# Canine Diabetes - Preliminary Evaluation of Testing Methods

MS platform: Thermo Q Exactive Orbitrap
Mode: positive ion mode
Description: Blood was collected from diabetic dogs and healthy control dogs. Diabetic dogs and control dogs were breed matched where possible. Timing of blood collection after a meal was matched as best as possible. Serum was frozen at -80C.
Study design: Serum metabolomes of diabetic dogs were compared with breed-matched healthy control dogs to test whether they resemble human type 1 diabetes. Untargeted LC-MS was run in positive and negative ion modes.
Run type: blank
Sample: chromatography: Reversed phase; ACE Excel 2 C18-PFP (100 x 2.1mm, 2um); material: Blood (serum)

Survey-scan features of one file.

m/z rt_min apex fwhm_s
127.0388 0.86 3.9e5 3
211.5516 0.86 3.6e5 2
145.0492 0.86 1.8e5 3
191.0383 0.86 1.5e5 3
427.0752 0.86 1.2e5 3
219.5377 0.86 9.9e4 2
200.0437 0.87 3.1e5 2
185.0229 0.87 1.4e5 39
112.0617 0.87 5.2e5 2
166.1071 0.87 3.3e5 2
176.9715 0.88 2.7e5 42
102.0549 0.88 1.8e5 112
106.0862 0.89 2.6e5 2
108.5363 0.89 1.9e5 20
104.0341 0.89 1.2e5 100
160.1330 0.89 9.1e4 2
136.0924 0.89 2.5e5 2
200.9953 0.89 2.2e5 43
90.9765 0.89 2.0e5 104
132.0767 0.89 2.0e5 2
223.9878 0.89 1.5e5 311
127.1116 0.89 1.2e5 59
172.9769 0.89 1.0e5 64
226.9509 0.89 9.1e4 64
145.9540 0.89 9.0e4 292
157.0772 0.89 2.4e5 2
184.9851 0.91 6.3e5 312
142.9616 0.91 1.3e5 4
162.0070 0.91 3.7e5 93
117.0849 0.91 4.6e5 2
107.9503 0.92 9.0e4 28
163.9400 0.93 9.6e4 26
135.9452 0.93 2.9e5 28
162.1121 0.93 2.7e5 2
133.0718 0.93 1.2e5 2
142.9616 0.93 1.2e5 5
155.0536 0.94 3.3e5 3
128.0704 0.94 1.3e5 123
153.9556 0.95 1.4e5 28
186.9559 0.95 2.6e5 42
132.0878 0.95 2.0e5 2
177.9795 0.95 1.6e5 55
203.0521 0.98 1.2e5 2
171.1852 0.99 1.2e5 3
161.9689 0.99 1.9e5 296
116.0819 1.00 1.0e5 2
160.9720 1.01 1.2e5 301
186.9805 1.01 2.6e5 308
144.1017 1.01 1.3e5 2
127.0753 1.02 1.7e5 116
142.9616 1.02 1.4e5 5
126.0272 1.02 1.6e5 3
143.9585 1.04 1.7e5 298
173.1646 1.05 4.0e5 3
80.0495 1.06 1.4e5 4
141.9778 1.06 9.2e4 14
185.0641 1.08 1.4e5 2
85.0760 1.09 9.2e4 2
140.9615 1.10 1.0e5 296
142.9614 1.11 1.3e5 2
72.0808 1.11 8.8e4 2
74.0965 1.13 5.8e5 3
163.9646 1.13 9.3e4 295
142.9617 1.15 1.5e5 3
97.5337 1.17 9.9e4 61
157.9736 1.17 2.5e5 302
121.0962 1.18 1.1e5 2
139.9631 1.19 3.7e5 306
142.9615 1.19 1.3e5 6
174.9911 1.20 5.3e5 2
188.0225 1.20 1.4e5 2
103.5203 1.20 5.2e5 2
106.0231 1.20 2.5e5 2
193.0015 1.20 2.5e5 2
170.0121 1.20 1.4e5 2
135.0026 1.20 1.4e5 2
94.5151 1.20 1.2e5 2
176.0293 1.20 9.4e4 2
134.1174 1.21 1.1e5 2
82.5371 1.26 2.2e5 13
131.9740 1.27 1.4e5 359
162.9970 1.27 1.9e5 52
183.9883 1.27 1.7e5 132
143.0393 1.28 1.1e5 41
120.0235 1.28 4.7e5 277
98.5120 1.28 3.8e5 12
151.0348 1.28 1.8e5 85
111.0391 1.29 2.0e5 43
102.5354 1.30 1.2e5 46
180.9894 1.30 1.9e5 160
145.0350 1.31 2.1e5 47
76.0393 1.31 1.3e5 65
119.0010 1.31 1.1e5 57
137.9868 1.31 1.0e5 425
142.9616 1.31 1.4e5 10
148.0182 1.32 2.1e5 64
141.9775 1.41 9.6e4 287
124.0967 1.44 1.2e5 3
107.0702 1.45 1.2e5 3
90.0197 1.45 8.9e4 61
142.9615 1.47 1.2e5 3
142.9616 1.49 1.3e5 7
130.0975 1.53 1.1e5 3
146.0921 1.57 1.0e5 3
142.9616 1.60 1.2e5 4
115.0465 1.63 1.8e5 3
106.0413 1.63 1.6e5 3
175.0274 1.63 1.2e5 3
103.5385 1.63 1.0e5 3
197.0117 1.64 1.3e5 3
113.0596 1.64 5.8e5 7
115.0389 1.64 5.1e5 3
129.0546 1.64 3.8e5 4
125.0320 1.68 2.7e5 3
103.0501 1.69 2.7e5 52
89.0710 1.71 1.1e5 4
155.0312 1.76 9.2e4 4
115.5204 1.76 1.5e5 4
142.9617 1.76 1.1e5 8
134.5337 1.77 2.2e5 3
152.0314 1.77 1.2e5 3
156.0419 1.78 9.9e4 41
122.5282 1.82 9.2e4 3
169.0467 1.82 1.2e5 3
142.9616 1.83 1.2e5 4
110.0601 1.83 1.1e5 3
89.0346 1.86 2.2e5 327
121.0719 1.86 1.9e5 12
215.0162 1.86 1.4e5 3
435.0477 1.86 1.4e5 3
270.9835 1.86 1.2e5 4
145.5126 1.86 1.0e5 4
317.0505 1.86 9.0e4 2
139.5173 1.87 5.4e5 4
293.9994 1.87 4.7e5 4
125.0184 1.87 3.4e5 4
169.0358 1.87 2.9e5 3
255.0112 1.87 2.4e5 4
210.0604 1.87 1.5e5 3
247.9985 1.87 1.4e5 4
269.0170 1.87 1.3e5 4
278.0272 1.87 1.3e5 4
133.0316 1.87 1.3e5 4
129.0181 1.87 1.2e5 4
244.1115 1.87 1.1e5 2
220.0326 1.87 1.0e5 3
149.0248 1.87 9.9e4 4
128.0095 1.87 9.7e4 4
283.0061 1.87 6.1e5 4
116.0244 1.87 2.2e5 3
243.0179 1.87 1.8e5 4
215.0771 1.87 1.7e5 3
142.9612 1.87 1.1e5 1
298.9786 1.88 1.2e5 4
237.0000 1.88 1.0e5 3
159.0275 1.95 1.4e5 3
137.0456 1.95 1.2e5 3
142.9616 1.96 1.2e5 11
116.0525 2.05 1.9e5 105
117.0546 2.07 2.2e5 15
142.9616 2.12 1.1e5 4
142.9615 2.15 1.1e5 2
142.9614 2.18 1.0e5 1
142.9614 2.19 1.2e5 3
224.1103 2.24 1.9e5 3
119.5245 2.24 2.6e5 3
131.0325 2.24 1.3e5 3
110.5193 2.25 1.9e5 4
101.0233 2.25 1.1e5 4
122.0270 2.25 2.5e5 3
142.9615 2.26 1.1e5 2
84.0808 2.26 2.0e5 5
111.0440 2.32 1.8e5 5
142.9616 2.33 1.2e5 11
100.9315 2.49 9.8e4 301
110.0086 2.49 1.6e5 309
140.1519 2.49 1.7e5 3
95.1529 2.49 1.1e5 3
142.9614 2.50 1.2e5 4
160.1035 2.52 1.8e5 4
139.1188 2.52 1.7e5 4
140.1260 2.54 1.8e5 4
142.9616 2.64 1.2e5 4
142.1224 2.67 9.1e4 6
142.9616 2.73 1.2e5 3
142.9615 2.79 1.2e5 4
142.9616 2.82 1.2e5 3
121.0396 2.84 5.5e5 4
161.0317 2.84 1.1e5 4
142.9616 2.87 1.1e5 7
158.1537 2.92 1.3e5 5
79.5195 2.97 1.8e5 303
142.9614 2.97 1.2e5 2
240.1052 3.05 1.6e5 4
142.9616 3.09 1.2e5 10
153.0519 3.16 5.5e5 7
131.0701 3.16 2.0e5 9
113.0596 3.17 5.3e5 10
142.9616 3.21 1.1e5 5
142.9617 3.23 1.1e5 8
129.0547 3.35 1.0e5 22
142.9618 3.36 1.1e5 4
165.0544 3.36 1.0e5 4
142.0956 3.37 4.6e5 4
129.0640 3.37 9.3e4 5
187.0975 3.37 1.7e5 5
210.0827 3.37 1.4e5 4
88.5248 3.38 1.4e5 298
142.9616 3.43 1.1e5 7
142.9616 3.55 1.1e5 4
90.0197 3.59 8.8e4 239
142.9616 3.62 1.1e5 3
169.0468 3.63 1.1e5 5
129.0546 3.64 9.1e4 6
147.0649 3.64 9.7e4 5
113.0233 3.67 1.0e5 303
142.9617 3.69 1.2e5 9
86.9927 3.75 1.1e5 254
224.1103 3.77 2.2e5 5
142.9613 3.83 1.0e5 2
142.9613 3.87 9.9e4 2
240.1051 3.88 1.8e5 5
142.9615 3.91 1.1e5 6
125.0568 3.95 1.0e5 5
142.9613 3.98 1.1e5 2
139.0864 4.00 1.0e5 6
142.9617 4.06 1.1e5 6
142.9616 4.09 1.0e5 3
142.9616 4.14 1.2e5 2
81.0142 4.15 9.5e4 300
114.9709 4.16 8.9e4 296
142.9617 4.17 1.1e5 3
106.9919 4.18 2.4e5 263
99.0441 4.19 2.7e5 311
142.9613 4.21 1.0e5 2
151.0962 4.21 1.6e5 6
173.0781 4.22 4.2e5 6
142.9616 4.25 1.1e5 7
144.9999 4.30 9.1e4 311
106.9631 4.30 8.6e4 217
97.0076 4.32 1.8e5 257
132.9980 4.38 9.8e4 222
142.9616 4.39 1.1e5 7
152.9971 4.42 2.4e5 246
125.0024 4.43 2.9e5 256
144.9609 4.45 1.5e5 212
142.9615 4.50 1.2e5 5
142.9615 4.54 1.0e5 3
187.9638 4.54 1.0e5 293
98.9842 4.55 3.5e5 507
134.9867 4.56 2.8e5 255
142.9615 4.58 1.0e5 2
116.9661 4.60 5.5e5 256
166.9860 4.62 3.0e5 184
164.9478 4.62 2.3e5 244
146.9372 4.62 1.1e5 259
142.9616 4.64 1.1e5 4
142.9614 4.67 1.1e5 2
176.9802 4.68 1.4e5 231
83.0216 4.69 4.6e5 228
142.9615 4.69 9.6e4 2
142.9615 4.73 1.1e5 2
142.9615 4.77 1.0e5 4
105.0032 4.81 3.1e5 228
126.9980 4.83 4.3e5 254
93.0153 4.84 1.3e5 120
100.1119 4.86 1.4e5 7
142.9616 4.86 9.4e4 3
99.0032 4.87 3.8e5 258
142.9617 4.90 9.3e4 3
142.9614 4.95 9.8e4 2
142.9616 4.97 9.5e4 2
142.9613 5.00 1.0e5 3
134.9576 5.05 9.0e4 251
142.9618 5.06 1.0e5 8
142.9616 5.17 1.0e5 3
200.9719 5.19 1.3e5 290
187.9864 5.19 1.0e5 306
164.9703 5.19 9.8e4 218
142.9614 5.19 9.9e4 4
138.9912 5.24 8.8e4 180
142.9615 5.28 1.0e5 4
156.0418 5.29 1.4e5 237
142.9615 5.33 1.0e5 3
142.9616 5.37 9.5e4 3
163.0027 5.38 9.5e4 184
144.9918 5.42 1.8e5 267
142.9614 5.42 1.0e5 2
142.9617 5.50 1.1e5 5
142.9614 5.52 1.0e5 2
142.9614 5.56 1.0e5 3
142.9615 5.60 9.1e4 2
152.0703 5.61 4.5e5 7
128.0191 5.61 5.1e5 304
142.9617 5.64 9.6e4 6
126.0271 5.64 1.0e5 150
88.5208 5.68 9.0e4 36
142.9617 5.72 9.4e4 7
122.0191 5.79 5.5e5 335
150.0139 5.83 6.0e5 87
167.9767 5.83 1.1e5 339
195.9679 5.84 1.1e5 57
129.0520 5.84 9.4e4 17
90.0551 5.87 2.9e5 18
89.5067 5.88 1.3e5 4
140.1431 5.88 4.2e5 5
132.0034 5.88 3.0e5 138
256.2740 5.88 2.2e5 4
120.1276 5.88 1.7e5 3
128.6408 5.89 2.7e5 4
141.6486 5.89 1.4e5 3
205.2164 5.89 1.2e5 4
108.1120 5.89 9.4e4 3
142.9618 5.89 8.7e4 6
85.0884 5.89 2.2e5 3
227.1878 5.89 1.4e5 6
134.0445 5.89 1.1e5 34
130.0078 5.90 3.2e5 87
79.5195 5.93 1.2e5 4
177.9573 5.96 8.8e4 66
89.5067 5.99 2.2e5 6
79.5195 6.00 1.0e5 22
202.1796 6.00 4.2e5 2
146.1504 6.01 4.4e5 1
211.0021 6.01 8.9e4 38
158.0026 6.02 6.3e5 87
119.0009 6.03 1.6e5 89
176.0131 6.04 1.1e5 66
77.9985 6.05 9.8e4 4
90.5484 6.06 9.2e4 17
77.9985 6.07 1.0e5 1
91.5237 6.08 1.3e5 30
90.5030 6.08 9.1e4 1
124.0756 6.11 8.6e4 4
90.5033 6.15 9.4e4 6
183.0624 6.19 1.1e5 3
129.5359 6.19 9.1e4 3
125.0596 6.19 1.5e5 4
129.9788 6.20 1.1e5 412
82.0222 6.21 1.8e5 18
143.1177 6.21 1.5e5 3
89.5067 6.23 4.1e5 14
99.0139 6.23 2.5e5 18
91.5237 6.24 1.5e5 12
138.0911 6.24 1.7e5 2
90.5040 6.24 9.8e4 4
131.0813 6.25 2.0e5 51
120.0806 6.25 3.1e5 3
155.0796 6.25 2.0e5 3
125.0973 6.25 1.9e5 3
109.0741 6.25 1.7e5 3
199.9961 6.25 1.1e5 71
100.0327 6.25 4.9e5 126
101.5276 6.25 2.1e5 65
137.0691 6.25 1.5e5 3
173.1029 6.25 1.0e5 3
256.0581 6.25 9.5e4 3
90.5068 6.26 8.7e4 5
83.0373 6.27 9.5e4 12
191.1386 6.28 1.1e5 2
90.5497 6.28 8.6e4 2
118.1225 6.29 4.9e5 5
162.9976 6.30 4.2e5 113
91.5236 6.31 1.6e5 6
108.0807 6.35 3.7e5 8
90.5028 6.38 1.1e5 8
172.9561 6.39 1.9e5 117
88.0757 6.41 1.7e5 25
113.0595 6.43 5.8e5 15
123.0802 6.44 3.3e5 9
185.6263 6.44 3.2e5 4
77.9985 6.46 1.6e5 23
90.5481 6.46 1.1e5 10
83.0372 6.46 8.9e4 10
83.5169 6.47 1.0e5 7
116.5464 6.48 9.2e4 4
212.1103 6.48 1.6e5 3
143.0393 6.52 4.6e5 117
88.0757 6.52 1.7e5 11
150.0911 6.52 1.2e5 3
140.1067 6.53 2.1e5 8
90.5068 6.57 9.8e4 10
102.0620 6.57 8.6e4 6
77.9985 6.58 1.8e5 10
159.1125 6.59 1.6e5 2
91.5236 6.60 1.5e5 12
166.1224 6.60 1.2e5 10
90.5499 6.60 8.8e4 2
91.5237 6.61 1.7e5 13
99.0138 6.62 3.1e5 66
128.0543 6.62 1.5e5 2
99.0804 6.62 1.5e5 3
83.5169 6.62 1.4e5 7
119.0491 6.62 2.6e5 2
90.5487 6.62 1.1e5 11
102.0606 6.62 9.3e4 16
438.4159 6.63 1.3e5 7
83.5169 6.63 1.0e5 1
220.2131 6.64 4.7e5 8
134.0445 6.64 2.8e5 2
